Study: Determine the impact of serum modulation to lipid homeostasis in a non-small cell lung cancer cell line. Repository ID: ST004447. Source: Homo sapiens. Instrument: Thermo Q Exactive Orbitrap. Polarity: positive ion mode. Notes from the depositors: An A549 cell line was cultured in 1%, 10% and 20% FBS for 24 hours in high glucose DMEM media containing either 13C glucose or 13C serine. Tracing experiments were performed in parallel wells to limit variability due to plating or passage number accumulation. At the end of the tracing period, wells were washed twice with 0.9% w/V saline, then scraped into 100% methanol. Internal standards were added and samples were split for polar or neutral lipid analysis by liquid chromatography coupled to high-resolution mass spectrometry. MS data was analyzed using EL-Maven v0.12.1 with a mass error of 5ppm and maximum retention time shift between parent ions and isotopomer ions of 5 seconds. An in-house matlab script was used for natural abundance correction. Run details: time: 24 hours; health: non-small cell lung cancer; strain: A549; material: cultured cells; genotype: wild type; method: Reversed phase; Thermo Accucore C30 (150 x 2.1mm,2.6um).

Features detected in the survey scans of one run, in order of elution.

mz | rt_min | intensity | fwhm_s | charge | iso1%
261.087 | 0.03 | 1.4e5 | 55 | - | -
239.106 | 0.05 | 8.9e5 | 69 | - | -
283.069 | 0.12 | 1.6e5 | 40 | - | -
299.061 | 0.12 | 1.3e5 | 43 | - | -
596.327 | 1.67 | 2.6e5 | 11 | 1 | 26
622.306 | 1.68 | 5.4e5 | 12 | 1 | 25
321.173 | 1.69 | 9.8e5 | 31 | 1 | 6
324.201 | 1.69 | 1.3e5 | 52 | - | -
420.222 | 1.69 | 1.1e5 | 16 | - | -
348.201 | 1.70 | 3.7e5 | 15 | - | -
442.337 | 1.72 | 3.5e5 | 17 | 1 | 20
440.321 | 1.72 | 2.6e5 | 25 | 1 | 20
382.279 | 1.72 | 1.4e5 | 18 | - | -
500.379 | 1.75 | 5.4e5 | 11 | 1 | 23
498.363 | 1.75 | 2.9e5 | 17 | 1 | 24
484.348 | 1.75 | 1.4e5 | 24 | - | -
558.421 | 1.77 | 7.6e5 | 14 | 1 | 22
556.406 | 1.77 | 2.6e5 | 12 | 1 | 28
554.176 | 1.77 | 1.2e5 | 28 | - | -
614.447 | 1.78 | 2.3e5 | 12 | 1 | 32
283.069 | 1.78 | 1.2e5 | 24 | - | -
616.462 | 1.79 | 6.7e5 | 14 | 1 | 29
674.504 | 1.81 | 4.8e5 | 15 | 1 | 31
528.374 | 1.81 | 1.3e5 | 21 | - | -
223.063 | 1.82 | 1.9e5 | 25 | - | -
267.171 | 1.82 | 1.3e5 | 30 | - | -
271.169 | 1.82 | 1.1e5 | 28 | - | -
672.488 | 1.83 | 1.8e5 | 15 | 1 | 35
297.082 | 1.83 | 1.8e5 | 25 | - | -
371.101 | 1.84 | 2.1e5 | 31 | - | -
602.447 | 1.84 | 1.3e5 | 21 | - | -
730.530 | 1.84 | 1.2e5 | 16 | 1 | 46
594.160 | 1.84 | 1.1e5 | 14 | 1 | 32
338.253 | 1.86 | 2.0e5 | 22 | 1 | 15
732.546 | 1.88 | 3.5e5 | 17 | 1 | 36
396.295 | 1.88 | 2.5e5 | 24 | 1 | 19
341.108 | 1.88 | 1.5e5 | 25 | 1 | 16
646.473 | 1.88 | 1.1e5 | 19 | - | -
299.061 | 1.89 | 1.4e5 | 28 | - | -
790.588 | 1.90 | 2.4e5 | 20 | 1 | 43
514.395 | 1.92 | 1.1e5 | 25 | - | -
848.630 | 1.95 | 1.3e5 | 23 | 1 | 45
454.337 | 1.96 | 1.2e5 | 29 | - | -
395.156 | 2.06 | 1.4e5 | 17 | - | -
210.133 | 2.08 | 1.3e5 | 12 | - | -
239.127 | 2.08 | 1.3e5 | 4 | - | -
575.256 | 2.09 | 3.0e5 | 21 | - | -
645.272 | 2.10 | 3.0e5 | 22 | 1 | 33
241.154 | 2.11 | 1.3e5 | 17 | - | -
301.140 | 2.11 | 1.3e5 | 23 | - | -
233.157 | 2.12 | 1.6e5 | 22 | - | -
389.250 | 2.13 | 1.5e5 | 22 | - | -
271.115 | 2.14 | 2.9e5 | 26 | - | -
239.127 | 2.14 | 2.0e5 | 5 | - | -
281.106 | 2.14 | 1.1e5 | 14 | - | -
290.159 | 2.15 | 8.9e5 | 23 | - | -
234.161 | 2.15 | 8.8e5 | 22 | - | -
220.118 | 2.15 | 4.8e5 | 25 | - | -
236.167 | 2.15 | 4.7e5 | 22 | - | -
242.099 | 2.15 | 3.0e5 | 18 | - | -
267.031 | 2.15 | 1.5e5 | 15 | - | -
303.113 | 2.15 | 1.4e5 | 15 | - | -
344.170 | 2.15 | 1.4e5 | 28 | - | -
251.089 | 2.15 | 1.4e5 | 15 | - | -
343.136 | 2.15 | 1.3e5 | 14 | - | -
267.145 | 2.15 | 1.2e5 | 14 | - | -
260.149 | 2.16 | 3.8e5 | 23 | - | -
211.088 | 2.16 | 3.5e5 | 22 | - | -
281.099 | 2.16 | 3.0e5 | 19 | - | -
276.144 | 2.16 | 2.5e5 | 25 | - | -
353.120 | 2.16 | 1.2e5 | 15 | - | -
209.073 | 2.17 | 4.4e5 | 22 | - | -
311.110 | 2.17 | 2.6e5 | 18 | - | -
374.180 | 2.17 | 1.2e5 | 21 | - | -
519.241 | 2.18 | 1.7e5 | 28 | - | -
293.099 | 2.18 | 1.5e5 | 15 | - | -
349.125 | 2.18 | 1.4e5 | 13 | - | -
591.224 | 2.18 | 1.4e5 | 19 | - | -
319.115 | 2.18 | 1.1e5 | 13 | - | -
239.089 | 2.19 | 2.3e5 | 19 | - | -
354.160 | 2.19 | 1.3e5 | 18 | - | -
321.130 | 2.20 | 4.7e5 | 18 | - | -
265.104 | 2.20 | 3.8e5 | 20 | - | -
291.120 | 2.20 | 2.8e5 | 19 | - | -
261.129 | 2.20 | 1.7e5 | 18 | - | -
393.151 | 2.20 | 1.6e5 | 20 | - | -
240.180 | 2.20 | 1.6e5 | 19 | - | -
464.249 | 2.20 | 1.5e5 | 31 | - | -
210.050 | 2.20 | 1.5e5 | 16 | - | -
264.144 | 2.20 | 1.4e5 | 25 | - | -
281.095 | 2.20 | 1.3e5 | 15 | - | -
350.180 | 2.20 | 1.1e5 | 11 | - | -
283.102 | 2.21 | 1.1e6 | 21 | - | -
339.141 | 2.21 | 8.4e5 | 19 | - | -
309.130 | 2.21 | 7.4e5 | 19 | - | -
253.104 | 2.21 | 4.6e5 | 19 | - | -
215.125 | 2.21 | 3.8e5 | 19 | - | -
217.104 | 2.21 | 3.4e5 | 21 | - | -
277.104 | 2.21 | 3.3e5 | 19 | - | -
337.125 | 2.21 | 3.2e5 | 18 | - | -
269.099 | 2.21 | 2.8e5 | 19 | - | -
367.136 | 2.21 | 1.9e5 | 20 | - | -
314.159 | 2.21 | 1.7e5 | 23 | - | -
256.154 | 2.21 | 1.7e5 | 25 | - | -
313.125 | 2.21 | 1.5e5 | 18 | - | -
246.133 | 2.21 | 1.3e5 | 19 | - | -
249.109 | 2.21 | 1.2e5 | 13 | - | -
469.204 | 2.21 | 1.1e5 | 13 | - | -
295.115 | 2.22 | 1.1e6 | 19 | - | -
272.149 | 2.22 | 5.6e5 | 23 | - | -
311.089 | 2.22 | 4.1e5 | 22 | - | -
346.186 | 2.22 | 3.3e5 | 26 | - | -
307.115 | 2.22 | 2.6e5 | 19 | - | -
297.169 | 2.22 | 1.8e5 | 10 | - | -
355.136 | 2.22 | 1.7e5 | 20 | - | -
306.154 | 2.22 | 1.7e5 | 23 | - | -
413.178 | 2.22 | 1.6e5 | 23 | - | -
411.093 | 2.22 | 1.2e5 | 30 | - | -
379.136 | 2.22 | 1.1e5 | 13 | - | -
279.120 | 2.23 | 8.2e5 | 18 | 1 | 13
269.136 | 2.23 | 4.8e5 | 19 | - | -
372.201 | 2.23 | 2.3e5 | 27 | - | -
323.110 | 2.23 | 1.9e5 | 18 | - | -
358.186 | 2.23 | 1.8e5 | 26 | - | -
324.149 | 2.23 | 1.6e5 | 20 | - | -
263.124 | 2.23 | 1.6e5 | 22 | - | -
342.191 | 2.23 | 1.4e5 | 28 | - | -
231.122 | 2.23 | 1.3e5 | 22 | - | -
483.220 | 2.23 | 1.3e5 | 14 | - | -
258.133 | 2.23 | 1.2e5 | 19 | - | -
335.110 | 2.23 | 1.1e5 | 9 | - | -
376.196 | 2.24 | 3.0e5 | 27 | - | -
302.159 | 2.24 | 2.4e5 | 28 | - | -
343.210 | 2.24 | 1.8e5 | 38 | - | -
288.144 | 2.24 | 1.6e5 | 23 | - | -
411.162 | 2.24 | 1.2e5 | 18 | - | -
225.112 | 2.25 | 1.5e5 | 14 | - | -
310.134 | 2.25 | 1.1e5 | 15 | - | -
267.120 | 2.26 | 7.3e5 | 19 | - | -
281.135 | 2.26 | 5.3e5 | 19 | - | -
365.157 | 2.26 | 4.9e5 | 20 | - | -
293.135 | 2.26 | 4.8e5 | 20 | - | -
393.188 | 2.26 | 4.0e5 | 20 | - | -
363.177 | 2.26 | 3.9e5 | 22 | - | -
467.225 | 2.26 | 2.4e5 | 20 | - | -
499.251 | 2.26 | 2.2e5 | 24 | - | -
267.156 | 2.26 | 2.2e5 | 16 | - | -
511.251 | 2.26 | 2.1e5 | 19 | - | -
427.193 | 2.26 | 2.0e5 | 23 | - | -
237.109 | 2.26 | 1.9e5 | 20 | - | -
363.141 | 2.26 | 1.9e5 | 19 | - | -
260.185 | 2.26 | 1.8e5 | 31 | - | -
377.193 | 2.26 | 1.8e5 | 22 | - | -
319.151 | 2.26 | 1.6e5 | 19 | - | -
223.094 | 2.26 | 1.5e5 | 16 | - | -
323.125 | 2.26 | 1.5e5 | 26 | - | -
437.178 | 2.26 | 1.3e5 | 16 | - | -
229.107 | 2.26 | 1.3e5 | 15 | - | -
557.293 | 2.26 | 1.2e5 | 23 | - | -
273.133 | 2.26 | 1.2e5 | 18 | - | -
473.235 | 2.26 | 1.2e5 | 14 | - | -
347.146 | 2.26 | 1.2e5 | 18 | - | -
333.167 | 2.26 | 1.2e5 | 11 | - | -
541.298 | 2.26 | 1.1e5 | 13 | - | -
515.282 | 2.26 | 1.1e5 | 6 | - | -
325.162 | 2.27 | 1.1e6 | 22 | 1 | 14
311.146 | 2.27 | 1.1e6 | 20 | 1 | 14
341.157 | 2.27 | 9.9e5 | 21 | 1 | 14
337.162 | 2.27 | 9.0e5 | 20 | 1 | 18
353.157 | 2.27 | 8.9e5 | 19 | - | -
369.188 | 2.27 | 7.9e5 | 22 | 1 | 17
383.204 | 2.27 | 7.7e5 | 22 | - | -
297.130 | 2.27 | 6.8e5 | 20 | - | -
339.120 | 2.27 | 6.8e5 | 26 | - | -
397.183 | 2.27 | 6.6e5 | 22 | - | -
355.172 | 2.27 | 6.3e5 | 22 | - | -
262.164 | 2.27 | 5.6e5 | 27 | - | -
283.114 | 2.27 | 5.5e5 | 19 | - | -
309.167 | 2.27 | 5.1e5 | 21 | - | -
379.172 | 2.27 | 5.0e5 | 19 | - | -
327.141 | 2.27 | 4.7e5 | 19 | - | -
441.209 | 2.27 | 4.7e5 | 23 | - | -
409.183 | 2.27 | 4.5e5 | 19 | - | -
404.227 | 2.27 | 4.4e5 | 29 | - | -
292.175 | 2.27 | 4.4e5 | 26 | - | -
313.162 | 2.27 | 4.1e5 | 22 | - | -
351.141 | 2.27 | 4.0e5 | 20 | - | -
335.146 | 2.27 | 4.0e5 | 20 | - | -
349.162 | 2.27 | 3.4e5 | 20 | - | -
273.167 | 2.27 | 3.2e5 | 18 | - | -
286.164 | 2.27 | 3.2e5 | 21 | - | -
332.170 | 2.27 | 3.2e5 | 25 | - | -
341.194 | 2.27 | 3.0e5 | 26 | - | -
367.209 | 2.27 | 3.0e5 | 26 | - | -
329.156 | 2.27 | 2.9e5 | 23 | - | -
381.151 | 2.27 | 2.7e5 | 19 | - | -
285.130 | 2.27 | 2.7e5 | 17 | - | -
325.105 | 2.27 | 2.7e5 | 23 | - | -
369.151 | 2.27 | 2.5e5 | 19 | - | -
421.219 | 2.27 | 2.5e5 | 25 | - | -
313.104 | 2.27 | 2.4e5 | 25 | - | -
401.214 | 2.27 | 2.2e5 | 22 | - | -
377.157 | 2.27 | 2.2e5 | 20 | - | -
444.259 | 2.27 | 2.2e5 | 33 | - | -
211.133 | 2.27 | 2.1e5 | 28 | - | -
497.272 | 2.27 | 2.1e5 | 25 | - | -
234.133 | 2.27 | 2.1e5 | 25 | - | -
453.245 | 2.27 | 2.1e5 | 19 | - | -
255.122 | 2.27 | 2.0e5 | 26 | - | -
415.230 | 2.27 | 1.9e5 | 22 | - | -
305.135 | 2.27 | 1.9e5 | 18 | - | -
407.167 | 2.27 | 1.8e5 | 20 | - | -
255.120 | 2.27 | 1.8e5 | 18 | - | -
213.112 | 2.27 | 1.7e5 | 27 | - | -
371.167 | 2.27 | 1.7e5 | 22 | - | -
337.104 | 2.27 | 1.7e5 | 24 | - | -
465.209 | 2.27 | 1.6e5 | 19 | - | -
265.140 | 2.27 | 1.5e5 | 15 | - | -
299.089 | 2.27 | 1.5e5 | 26 | - | -
493.240 | 2.27 | 1.5e5 | 21 | - | -
272.185 | 2.27 | 1.3e5 | 32 | - | -
296.118 | 2.27 | 1.3e5 | 15 | - | -
509.236 | 2.27 | 1.3e5 | 16 | - | -
225.109 | 2.27 | 1.3e5 | 12 | - | -
299.109 | 2.27 | 1.2e5 | 17 | - | -
340.144 | 2.27 | 1.2e5 | 14 | - | -
387.235 | 2.27 | 1.1e5 | 19 | - | -
330.154 | 2.27 | 1.1e5 | 12 | - | -
418.206 | 2.27 | 1.1e5 | 16 | - | -
274.164 | 2.27 | 1.1e6 | 25 | 1 | 14
367.172 | 2.27 | 1.1e6 | 21 | - | -
376.233 | 2.27 | 9.3e5 | 32 | - | -
302.196 | 2.27 | 7.5e5 | 29 | - | -
295.151 | 2.27 | 7.3e5 | 21 | - | -
332.206 | 2.27 | 7.1e5 | 30 | - | -
392.227 | 2.27 | 7.0e5 | 32 | - | -
304.175 | 2.27 | 6.6e5 | 28 | - | -
288.180 | 2.27 | 5.6e5 | 26 | - | -
316.175 | 2.27 | 5.3e5 | 25 | - | -
411.199 | 2.27 | 5.0e5 | 22 | - | -
360.201 | 2.27 | 4.3e5 | 25 | - | -
307.151 | 2.27 | 4.0e5 | 20 | - | -
390.212 | 2.27 | 3.9e5 | 29 | - | -
357.188 | 2.27 | 3.9e5 | 22 | - | -
299.146 | 2.27 | 3.7e5 | 18 | - | -
306.191 | 2.27 | 3.5e5 | 31 | - | -
434.238 | 2.27 | 3.5e5 | 37 | - | -
344.206 | 2.27 | 3.5e5 | 32 | - | -
251.125 | 2.27 | 3.3e5 | 19 | - | -
407.204 | 2.27 | 3.1e5 | 22 | - | -
441.245 | 2.27 | 3.0e5 | 25 | - | -
258.169 | 2.27 | 2.8e5 | 23 | - | -
244.154 | 2.27 | 2.4e5 | 24 | - | -
239.127 | 2.27 | 2.3e5 | 8 | - | -
420.222 | 2.27 | 2.2e5 | 30 | - | -
416.227 | 2.27 | 2.2e5 | 27 | - | -
402.212 | 2.27 | 2.1e5 | 28 | - | -
283.094 | 2.27 | 1.9e5 | 26 | - | -
435.198 | 2.27 | 1.9e5 | 20 | - | -
296.066 | 2.27 | 1.7e5 | 22 | - | -
329.195 | 2.27 | 1.6e5 | 37 | - | -
229.143 | 2.27 | 1.6e5 | 28 | - | -
425.178 | 2.27 | 1.6e5 | 20 | - | -
451.193 | 2.27 | 1.5e5 | 20 | - | -
415.193 | 2.27 | 1.5e5 | 23 | - | -
289.164 | 2.27 | 1.3e5 | 30 | - | -
463.229 | 2.27 | 1.2e5 | 21 | - | -
525.266 | 2.27 | 1.2e5 | 19 | - | -
403.172 | 2.27 | 1.2e5 | 22 | - | -
291.162 | 2.27 | 1.2e5 | 16 | - | -
357.152 | 2.27 | 1.1e5 | 13 | - | -
466.264 | 2.27 | 1.1e5 | 38 | - | -
429.209 | 2.27 | 1.1e5 | 12 | - | -
381.188 | 2.28 | 1.1e6 | 21 | 1 | 14
425.214 | 2.28 | 7.4e5 | 23 | 1 | 18
351.177 | 2.28 | 6.5e5 | 22 | - | -
339.178 | 2.28 | 6.5e5 | 21 | - | -
374.217 | 2.28 | 5.4e5 | 30 | - | -
365.193 | 2.28 | 5.3e5 | 23 | - | -
276.180 | 2.28 | 4.9e5 | 24 | - | -
343.172 | 2.28 | 4.6e5 | 21 | - | -
330.191 | 2.28 | 4.4e5 | 27 | - | -
423.198 | 2.28 | 4.1e5 | 22 | - | -
437.214 | 2.28 | 4.0e5 | 22 | - | -
248.149 | 2.28 | 3.9e5 | 25 | - | -
295.094 | 2.28 | 3.1e5 | 23 | - | -
372.238 | 2.28 | 2.3e5 | 34 | - | -
385.220 | 2.28 | 2.3e5 | 28 | - | -
439.193 | 2.28 | 2.2e5 | 22 | - | -
335.183 | 2.28 | 2.2e5 | 23 | - | -
408.222 | 2.28 | 2.1e5 | 35 | - | -
343.115 | 2.28 | 2.1e5 | 30 | - | -
293.172 | 2.28 | 2.1e5 | 19 | - | -
253.141 | 2.28 | 2.1e5 | 21 | - | -
323.183 | 2.28 | 2.1e5 | 29 | - | -
315.180 | 2.28 | 2.1e5 | 28 | - | -
400.232 | 2.28 | 2.0e5 | 32 | - | -
223.133 | 2.28 | 2.0e5 | 29 | - | -
497.235 | 2.28 | 1.9e5 | 23 | - | -
391.172 | 2.28 | 1.9e5 | 19 | - | -
471.256 | 2.28 | 1.7e5 | 22 | - | -
449.214 | 2.28 | 1.7e5 | 23 | - | -
457.204 | 2.28 | 1.6e5 | 24 | - | -
539.283 | 2.28 | 1.6e5 | 28 | - | -
518.296 | 2.28 | 1.5e5 | 39 | - | -
405.188 | 2.28 | 1.5e5 | 20 | - | -
479.225 | 2.28 | 1.4e5 | 21 | - | -
471.219 | 2.28 | 1.4e5 | 16 | - | -
555.277 | 2.28 | 1.4e5 | 29 | - | -
235.133 | 2.28 | 1.2e5 | 34 | - | -
361.162 | 2.28 | 1.2e5 | 17 | - | -
562.322 | 2.28 | 1.2e5 | 29 | - | -
293.078 | 2.28 | 1.2e5 | 17 | - | -
485.235 | 2.28 | 1.2e5 | 16 | - | -
299.076 | 2.28 | 1.1e5 | 16 | - | -
281.078 | 2.28 | 1.1e5 | 12 | - | -
399.199 | 2.29 | 7.4e5 | 22 | 1 | 17
385.183 | 2.29 | 5.9e5 | 21 | - | -
395.204 | 2.29 | 5.2e5 | 21 | - | -
395.167 | 2.29 | 3.6e5 | 20 | - | -
453.209 | 2.29 | 3.4e5 | 22 | - | -
462.269 | 2.29 | 3.2e5 | 39 | - | -
321.167 | 2.29 | 3.2e5 | 21 | - | -
278.159 | 2.29 | 2.5e5 | 26 | - | -
379.209 | 2.29 | 2.2e5 | 23 | - | -
421.183 | 2.29 | 1.9e5 | 22 | - | -
414.248 | 2.29 | 1.8e5 | 32 | - | -
398.186 | 2.29 | 1.4e5 | 11 | - | -
419.203 | 2.29 | 1.4e5 | 21 | - | -
353.099 | 2.29 | 1.4e5 | 25 | - | -
328.175 | 2.29 | 1.2e5 | 23 | - | -
237.148 | 2.29 | 1.2e5 | 43 | - | -
388.232 | 2.30 | 4.7e5 | 32 | - | -
257.138 | 2.30 | 2.8e5 | 26 | - | -
386.217 | 2.30 | 2.7e5 | 29 | - | -
460.253 | 2.30 | 1.9e5 | 31 | - | -
485.272 | 2.30 | 1.5e5 | 25 | - | -
328.211 | 2.30 | 1.3e5 | 34 | - | -
384.207 | 2.30 | 1.3e5 | 11 | - | -
527.282 | 2.30 | 1.2e5 | 15 | - | -
303.199 | 2.30 | 1.1e5 | 11 | - | -
416.264 | 2.31 | 3.9e5 | 38 | - | -
481.240 | 2.31 | 2.6e5 | 23 | - | -
423.235 | 2.31 | 2.6e5 | 27 | - | -
451.229 | 2.31 | 2.4e5 | 22 | - | -
513.266 | 2.31 | 2.2e5 | 25 | - | -
474.269 | 2.31 | 2.0e5 | 37 | - | -
388.196 | 2.31 | 1.8e5 | 25 | - | -
221.117 | 2.31 | 1.7e5 | 25 | - | -
432.222 | 2.31 | 1.7e5 | 28 | - | -
362.181 | 2.31 | 1.6e5 | 26 | - | -
345.131 | 2.31 | 1.5e5 | 31 | - | -
406.207 | 2.31 | 1.5e5 | 29 | - | -
301.104 | 2.31 | 1.3e5 | 19 | - | -
288.216 | 2.31 | 1.3e5 | 33 | - | -
522.291 | 2.31 | 1.1e5 | 15 | - | -
439.230 | 2.32 | 5.2e5 | 22 | - | -
327.177 | 2.32 | 5.0e5 | 23 | - | -
353.193 | 2.32 | 4.4e5 | 23 | - | -
455.225 | 2.32 | 4.3e5 | 22 | - | -
409.219 | 2.32 | 3.9e5 | 23 | - | -
427.230 | 2.32 | 3.3e5 | 28 | - | -
457.240 | 2.32 | 3.3e5 | 22 | - | -
483.256 | 2.32 | 2.9e5 | 26 | - | -
297.169 | 2.32 | 2.6e5 | 27 | - | -
469.240 | 2.32 | 2.6e5 | 19 | - | -
443.225 | 2.32 | 2.5e5 | 23 | - | -
285.169 | 2.32 | 2.4e5 | 32 | - | -
241.143 | 2.32 | 2.1e5 | 30 | - | -
422.238 | 2.32 | 1.9e5 | 31 | - | -
349.198 | 2.32 | 1.7e5 | 25 | - | -
309.110 | 2.32 | 1.6e5 | 26 | - | -
251.164 | 2.32 | 1.6e5 | 37 | - | -
455.261 | 2.32 | 1.4e5 | 27 | - | -
356.206 | 2.32 | 1.4e5 | 30 | - | -
343.151 | 2.32 | 1.3e5 | 27 | - | -
431.167 | 2.32 | 1.2e5 | 24 | - | -
269.078 | 2.32 | 1.2e5 | 22 | - | -
480.280 | 2.32 | 1.2e5 | 6 | - | -
405.224 | 2.32 | 1.1e5 | 6 | - | -
417.188 | 2.32 | 1.1e5 | 21 | - | -
320.206 | 2.33 | 7.9e5 | 34 | - | -
341.099 | 2.33 | 6.9e5 | 42 | - | -
448.254 | 2.33 | 4.8e5 | 31 | - | -
355.115 | 2.33 | 4.5e5 | 26 | - | -
265.111 | 2.33 | 3.1e5 | 31 | - | -
430.243 | 2.33 | 2.7e5 | 32 | - | -
283.151 | 2.33 | 2.6e5 | 15 | - | -
239.127 | 2.33 | 2.3e5 | 17 | - | -
299.185 | 2.33 | 2.0e5 | 31 | - | -
243.122 | 2.33 | 1.9e5 | 24 | - | -
446.238 | 2.33 | 1.9e5 | 29 | - | -
615.403 | 2.33 | 1.7e5 | 28 | - | -
504.280 | 2.33 | 1.6e5 | 33 | - | -
467.261 | 2.33 | 1.6e5 | 29 | - | -
387.199 | 2.33 | 1.6e5 | 23 | - | -
502.300 | 2.33 | 1.5e5 | 42 | - | -
490.264 | 2.33 | 1.5e5 | 32 | - | -
294.191 | 2.33 | 1.4e5 | 30 | - | -
287.149 | 2.33 | 1.4e5 | 29 | - | -
